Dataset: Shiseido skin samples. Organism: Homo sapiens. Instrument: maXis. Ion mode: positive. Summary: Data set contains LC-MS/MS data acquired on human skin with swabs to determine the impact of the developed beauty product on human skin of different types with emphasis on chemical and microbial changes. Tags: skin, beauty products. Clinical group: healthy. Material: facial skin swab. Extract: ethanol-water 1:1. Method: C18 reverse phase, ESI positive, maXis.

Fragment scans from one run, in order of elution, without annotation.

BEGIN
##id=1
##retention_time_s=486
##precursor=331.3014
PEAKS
mz[111.0467]=1011, mz[127.0928]=1379,
mz[147.0925]=3472, mz[163.1291]=529,
mz[165.0886]=1885, mz[253.2933]=759,
mz[275.1940]=1288, mz[275.8491]=759,
mz[285.1450]=1885, mz[295.2729]=713,
mz[313.2950]=5195, mz[314.9936]=322,
mz[316.8916]=621, mz[329.2019]=1908,
mz[331.3061]=10000
END

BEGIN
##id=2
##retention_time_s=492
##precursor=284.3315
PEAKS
mz[80.9541]=615, mz[82.9640]=302,
mz[284.3290]=10000
END

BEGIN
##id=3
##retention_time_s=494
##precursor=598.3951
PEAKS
mz[177.1114]=168, mz[197.2258]=189,
mz[210.1115]=176, mz[274.2888]=185,
mz[291.1910]=176, mz[345.2605]=148,
mz[378.2908]=202, mz[391.1855]=187,
mz[400.2672]=174, mz[405.2444]=155,
mz[420.2301]=161, mz[421.2414]=148,
mz[425.7357]=151, mz[458.8357]=191,
mz[459.7082]=178, mz[461.2598]=148,
mz[546.3423]=216, mz[554.7256]=180,
mz[595.3945]=199, mz[595.9147]=289,
mz[596.3679]=153, mz[596.4164]=382,
mz[598.3969]=10000
END

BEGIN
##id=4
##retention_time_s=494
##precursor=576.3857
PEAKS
mz[133.0956]=473, mz[147.0753]=302,
mz[254.1348]=244, mz[298.1697]=392,
mz[310.2411]=154, mz[311.2926]=194,
mz[356.8062]=197, mz[371.2184]=264,
mz[411.7787]=197, mz[414.7920]=229,
mz[437.2315]=174, mz[536.4531]=249,
mz[558.7869]=261, mz[565.8954]=162,
mz[568.0723]=142, mz[574.0463]=310,
mz[574.3789]=397, mz[574.4221]=273,
mz[574.8638]=438, mz[576.3845]=10000
END

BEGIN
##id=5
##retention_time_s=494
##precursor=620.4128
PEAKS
mz[133.0706]=2542, mz[175.1286]=649,
mz[184.8894]=1412, mz[193.1148]=1497,
mz[195.0991]=1836, mz[283.1755]=2795,
mz[284.8070]=1271, mz[309.9519]=1440,
mz[312.0969]=1554, mz[312.3258]=1017,
mz[315.2037]=1666, mz[326.3127]=2317,
mz[421.2302]=1836, mz[442.7872]=1978,
mz[475.3104]=2006, mz[496.8048]=2006,
mz[499.9243]=1724, mz[501.7015]=508,
mz[502.3758]=706, mz[547.7242]=819,
mz[574.7348]=932, mz[575.4547]=1949,
mz[576.0689]=2373, mz[584.6909]=1440,
mz[585.4731]=1666, mz[599.8492]=1892,
mz[600.6241]=1328, mz[601.7438]=1045,
mz[617.9139]=424, mz[620.4140]=10000
END

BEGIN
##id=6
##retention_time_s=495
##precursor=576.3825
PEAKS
mz[124.0787]=267, mz[131.0699]=200,
mz[133.0845]=437, mz[177.1121]=289,
mz[190.9693]=178, mz[213.1046]=231,
mz[253.2930]=169, mz[258.2338]=314,
mz[267.9770]=203, mz[274.2524]=212,
mz[283.1794]=197, mz[298.1658]=206,
mz[312.2986]=203, mz[319.1931]=188,
mz[322.8576]=224, mz[325.0757]=234,
mz[344.8419]=246, mz[358.2715]=209,
mz[377.2068]=184, mz[418.2543]=360,
mz[427.2888]=163, mz[481.2495]=240,
mz[482.7541]=234, mz[492.7942]=188,
mz[551.1626]=172, mz[565.8863]=304,
mz[573.3737]=397, mz[573.9096]=492,
mz[576.3847]=10000
END

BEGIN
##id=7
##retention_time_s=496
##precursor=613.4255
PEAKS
mz[117.0919]=677, mz[133.0852]=963,
mz[282.2638]=596, mz[295.2246]=539,
mz[312.3079]=473, mz[341.0161]=571,
mz[344.8125]=522, mz[374.0789]=465,
mz[382.8304]=498, mz[413.2480]=433,
mz[425.3340]=531, mz[435.1935]=457,
mz[452.2933]=269, mz[464.7637]=661,
mz[466.1486]=147, mz[477.8734]=131,
mz[478.4244]=131, mz[504.4115]=416,
mz[530.7599]=571, mz[532.3698]=653,
mz[552.2794]=90, mz[574.7061]=612,
mz[576.8748]=555, mz[579.7003]=514,
mz[590.9376]=482, mz[597.5390]=490,
mz[598.5612]=392, mz[599.4171]=286,
mz[611.0304]=408, mz[613.4262]=10000
END

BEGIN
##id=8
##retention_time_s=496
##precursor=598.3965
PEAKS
mz[95.0890]=1759, mz[149.0801]=1205,
mz[184.9903]=395, mz[217.0134]=2510,
mz[235.0343]=1443, mz[337.2290]=1305,
mz[341.1173]=1522, mz[346.7814]=1501,
mz[360.9044]=1423, mz[370.1667]=712,
mz[377.2222]=1324, mz[443.9702]=2036,
mz[502.0529]=1740, mz[539.4029]=712,
mz[542.3782]=1462, mz[544.7419]=1641,
mz[547.3363]=1047, mz[547.8541]=1561,
mz[553.3623]=1600, mz[554.8552]=2411,
mz[582.6740]=573, mz[593.7816]=494,
mz[598.3970]=10000
END

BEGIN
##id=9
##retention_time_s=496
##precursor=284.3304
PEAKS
mz[123.1175]=2205, mz[131.0726]=513,
mz[177.1113]=2256, mz[193.8837]=2051,
mz[240.9180]=2949, mz[244.8853]=1512,
mz[245.8766]=1436, mz[264.8907]=1436,
mz[279.9052]=2642, mz[284.3323]=10000
END

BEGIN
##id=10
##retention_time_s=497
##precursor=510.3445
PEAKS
mz[133.0858]=1633, mz[142.9781]=795,
mz[169.1584]=1832, mz[177.1134]=2825,
mz[222.1772]=530, mz[227.9273]=1479,
mz[333.1946]=1611, mz[339.9351]=1214,
mz[341.3324]=2075, mz[378.8524]=530,
mz[394.8381]=1016, mz[451.8240]=1545,
mz[485.3436]=1236, mz[507.3463]=1302,
mz[508.4773]=2163, mz[510.3417]=10000
END

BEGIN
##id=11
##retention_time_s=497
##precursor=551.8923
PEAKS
mz[89.0607]=3071, mz[95.0115]=4016,
mz[114.0635]=3267, mz[117.9598]=3188,
mz[151.0954]=3701, mz[247.0048]=2362,
mz[287.1565]=4016, mz[289.1508]=2913,
mz[301.2614]=3308, mz[319.9392]=3188,
mz[321.9325]=2913, mz[360.8659]=2913,
mz[365.9934]=3267, mz[377.2191]=2874,
mz[417.2372]=2993, mz[438.8217]=2756,
mz[463.2430]=2284, mz[472.9564]=2086,
mz[490.7718]=1969, mz[495.8982]=2047,
mz[505.7319]=3149, mz[527.9992]=6377,
mz[528.4906]=3896, mz[536.9996]=10000,
mz[537.9889]=2323, mz[543.3694]=2362,
mz[544.3826]=2205
END

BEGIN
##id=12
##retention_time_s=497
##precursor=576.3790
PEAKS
mz[173.0184]=6121, mz[237.1144]=6293,
mz[243.1195]=5346, mz[297.3155]=6209,
mz[400.8412]=6897, mz[407.0966]=5692,
mz[417.3506]=5863, mz[442.7734]=4053,
mz[445.0140]=4829, mz[449.7660]=2759,
mz[461.9201]=6467, mz[485.7470]=1897,
mz[496.8033]=8019, mz[512.7696]=3104,
mz[515.3585]=4654, mz[525.8236]=8361,
mz[551.8035]=2414, mz[558.7657]=5000,
mz[558.7982]=5087, mz[569.4320]=9832,
mz[576.3864]=10000
END

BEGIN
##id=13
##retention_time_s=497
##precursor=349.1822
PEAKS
mz[150.1024]=947, mz[301.8782]=802,
mz[331.3078]=1130, mz[332.3186]=512,
mz[338.1395]=135, mz[347.1713]=696,
mz[347.2780]=184, mz[347.3835]=164,
mz[349.1801]=10000
END

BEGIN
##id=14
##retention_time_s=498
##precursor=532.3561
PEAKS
mz[85.1172]=389, mz[117.0858]=369,
mz[133.0859]=694, mz[178.1119]=359,
mz[227.1151]=276, mz[237.2221]=212,
mz[243.1517]=355, mz[312.9403]=453,
mz[320.9258]=443, mz[384.3286]=251,
mz[387.0545]=261, mz[400.8513]=271,
mz[418.9843]=350, mz[438.2777]=571,
mz[462.2241]=286, mz[509.2803]=261,
mz[512.7995]=300, mz[514.6843]=246,
mz[516.7392]=236, mz[521.3643]=286,
mz[521.8597]=424, mz[523.2789]=271,
mz[529.3539]=409, mz[529.8448]=448,
mz[529.8777]=482, mz[530.3404]=650,
mz[530.8376]=1256, mz[532.3569]=10000
END

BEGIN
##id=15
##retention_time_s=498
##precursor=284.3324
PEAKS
mz[89.0580]=1005, mz[154.1014]=783,
mz[177.1093]=862, mz[220.8685]=887,
mz[237.0578]=1149, mz[239.1774]=1488,
mz[249.2952]=1188, mz[261.8834]=1031,
mz[284.3318]=10000
END

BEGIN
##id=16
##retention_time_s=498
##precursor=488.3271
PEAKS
mz[178.0571]=1290, mz[222.9031]=1116,
mz[240.9252]=2010, mz[280.9148]=1365,
mz[286.8251]=2233, mz[321.2453]=1464,
mz[355.2151]=1985, mz[376.7913]=1985,
mz[382.3217]=2407, mz[408.3592]=2109,
mz[415.8147]=1613, mz[426.8389]=1886,
mz[482.2509]=2035, mz[486.3632]=918,
mz[488.3340]=10000
END

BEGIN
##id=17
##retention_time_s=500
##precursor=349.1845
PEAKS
mz[95.0848]=1603, mz[278.9239]=999,
mz[311.8788]=1519, mz[333.3151]=703,
mz[347.2065]=1055, mz[349.1806]=10000
END

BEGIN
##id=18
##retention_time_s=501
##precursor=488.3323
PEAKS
mz[288.2092]=1370, mz[340.6849]=1956,
mz[354.9141]=1956, mz[370.8757]=2152,
mz[375.7389]=1002, mz[376.8960]=1614,
mz[422.8040]=1198, mz[444.8813]=1345,
mz[473.2686]=1345, mz[486.1048]=1711,
mz[488.3314]=10000
END

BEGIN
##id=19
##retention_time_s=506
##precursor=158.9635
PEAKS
mz[90.9765]=10000, mz[103.1055]=968,
mz[117.9567]=3457, mz[133.9925]=968,
mz[158.9622]=4653
END

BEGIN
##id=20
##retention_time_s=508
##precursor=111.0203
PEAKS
mz[110.0734]=10000, mz[111.0552]=7056,
mz[111.0748]=5278, mz[111.0909]=7998
END

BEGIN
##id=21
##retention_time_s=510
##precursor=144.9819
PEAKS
mz[121.9671]=10000, mz[122.9717]=1576,
mz[123.9696]=541, mz[144.9838]=5884
END

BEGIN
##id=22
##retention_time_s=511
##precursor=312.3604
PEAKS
mz[107.0474]=10000
END

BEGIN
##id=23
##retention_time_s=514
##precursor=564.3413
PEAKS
mz[121.1019]=1952, mz[149.0958]=1140,
mz[208.9128]=1486, mz[222.9063]=1399,
mz[270.1869]=1520, mz[275.2712]=829,
mz[282.2698]=1312, mz[282.3056]=2280,
mz[284.2888]=984, mz[299.2958]=933,
mz[300.8870]=916, mz[310.3079]=6167,
mz[311.3140]=1243, mz[323.0887]=898,
mz[327.3365]=1744, mz[357.2531]=950,
mz[364.8575]=1122, mz[371.1531]=933,
mz[383.2650]=967, mz[401.2809]=881,
mz[420.1318]=950, mz[424.7389]=1226,
mz[446.9819]=829, mz[462.7447]=1122,
mz[498.8042]=2937, mz[499.7986]=1019,
mz[500.7912]=933, mz[502.7693]=1469,
mz[515.3752]=967, mz[522.6319]=1157,
mz[538.9705]=881, mz[553.3456]=1450,
mz[553.8639]=1140, mz[561.4304]=1295,
mz[561.5134]=1053, mz[564.3489]=10000
END

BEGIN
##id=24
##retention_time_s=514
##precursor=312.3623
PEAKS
mz[154.8720]=227, mz[167.1756]=648,
mz[178.1115]=1227, mz[233.0435]=920,
mz[295.2208]=239, mz[312.3630]=10000
END

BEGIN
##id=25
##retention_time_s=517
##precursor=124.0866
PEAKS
mz[83.0664]=184, mz[124.0874]=10000
END

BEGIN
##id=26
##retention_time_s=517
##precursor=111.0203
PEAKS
mz[99.9094]=10000
END

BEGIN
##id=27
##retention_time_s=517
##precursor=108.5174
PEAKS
mz[98.0182]=10000
END

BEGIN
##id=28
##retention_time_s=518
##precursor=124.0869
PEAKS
mz[107.0580]=185, mz[124.0872]=10000
END

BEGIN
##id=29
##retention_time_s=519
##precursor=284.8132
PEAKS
mz[240.9251]=10000, mz[280.9146]=4937
END

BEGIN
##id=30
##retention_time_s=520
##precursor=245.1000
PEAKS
mz[202.8578]=1332, mz[243.1235]=1332,
mz[245.0965]=10000
END

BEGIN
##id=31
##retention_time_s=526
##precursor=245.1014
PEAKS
mz[124.0823]=1467, mz[209.8535]=889,
mz[245.1026]=10000
END

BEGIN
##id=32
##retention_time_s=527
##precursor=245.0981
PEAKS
mz[158.9674]=1980, mz[163.1189]=10000
END

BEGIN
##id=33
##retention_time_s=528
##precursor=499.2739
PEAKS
mz[115.0765]=933, mz[184.8838]=529,
mz[190.9092]=606, mz[216.9930]=163,
mz[226.9530]=625, mz[284.8102]=1895,
mz[322.8609]=365, mz[338.8703]=558,
mz[339.2413]=500, mz[360.8561]=865,
mz[385.3781]=529, mz[433.0115]=587,
mz[446.3093]=750, mz[453.8361]=856,
mz[478.8000]=490, mz[497.3734]=846,
mz[499.2733]=10000
END

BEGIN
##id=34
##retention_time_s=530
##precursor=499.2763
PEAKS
mz[108.0920]=1558, mz[109.1150]=2021,
mz[190.9037]=1663, mz[190.9762]=2042,
mz[294.9456]=1747, mz[300.9178]=716,
mz[304.8564]=1031, mz[322.8677]=842,
mz[339.9123]=337, mz[355.2698]=1158,
mz[390.8476]=1705, mz[401.2846]=1895,
mz[428.3020]=1411, mz[436.8157]=253,
mz[478.7720]=1116, mz[483.0408]=1411,
mz[490.3507]=1853, mz[497.0303]=2063,
mz[497.2350]=1011, mz[497.4057]=1095,
mz[499.2751]=10000
END

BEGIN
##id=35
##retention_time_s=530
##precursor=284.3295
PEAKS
mz[148.9835]=802, mz[202.1360]=1130,
mz[216.9199]=1141, mz[220.9142]=576,
mz[225.1809]=1141, mz[241.9181]=1266,
mz[243.1125]=938, mz[251.9084]=859,
mz[254.7975]=203, mz[261.8987]=938,
mz[284.3301]=10000
END

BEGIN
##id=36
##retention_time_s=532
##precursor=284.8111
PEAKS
mz[90.9759]=5679, mz[133.8934]=1440,
mz[162.9029]=5997, mz[216.9164]=3759,
mz[218.9207]=10000, mz[246.1247]=8398,
mz[254.9026]=5198, mz[282.9127]=3359,
mz[283.1539]=4716, mz[283.2253]=8479,
mz[283.2961]=4240
END

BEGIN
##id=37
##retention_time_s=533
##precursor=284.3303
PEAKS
mz[193.8660]=1404, mz[215.1206]=1326,
mz[229.1125]=1217, mz[244.8898]=842,
mz[261.9334]=671, mz[265.2433]=234,
mz[267.1449]=218, mz[267.2707]=1388,
mz[284.3315]=10000
END

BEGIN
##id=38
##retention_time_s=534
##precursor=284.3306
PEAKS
mz[133.9731]=944, mz[160.0859]=1500,
mz[184.8911]=856, mz[216.9207]=711,
mz[222.9170]=933, mz[280.9359]=1311,
mz[284.3333]=10000
END

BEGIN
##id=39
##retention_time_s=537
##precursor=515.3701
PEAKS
mz[123.0405]=641, mz[137.9429]=173,
mz[169.1582]=742, mz[208.9101]=533,
mz[217.1023]=576, mz[287.1699]=324,
mz[310.8376]=288, mz[323.1202]=612,
mz[331.1723]=634, mz[344.8156]=475,
mz[384.7375]=310, mz[416.7617]=331,
mz[456.9779]=490, mz[468.8234]=878,
mz[497.9286]=540, mz[513.3631]=417,
mz[515.3687]=10000
END

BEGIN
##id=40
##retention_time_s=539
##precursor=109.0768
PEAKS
mz[109.0740]=10000, mz[109.0978]=1622
END
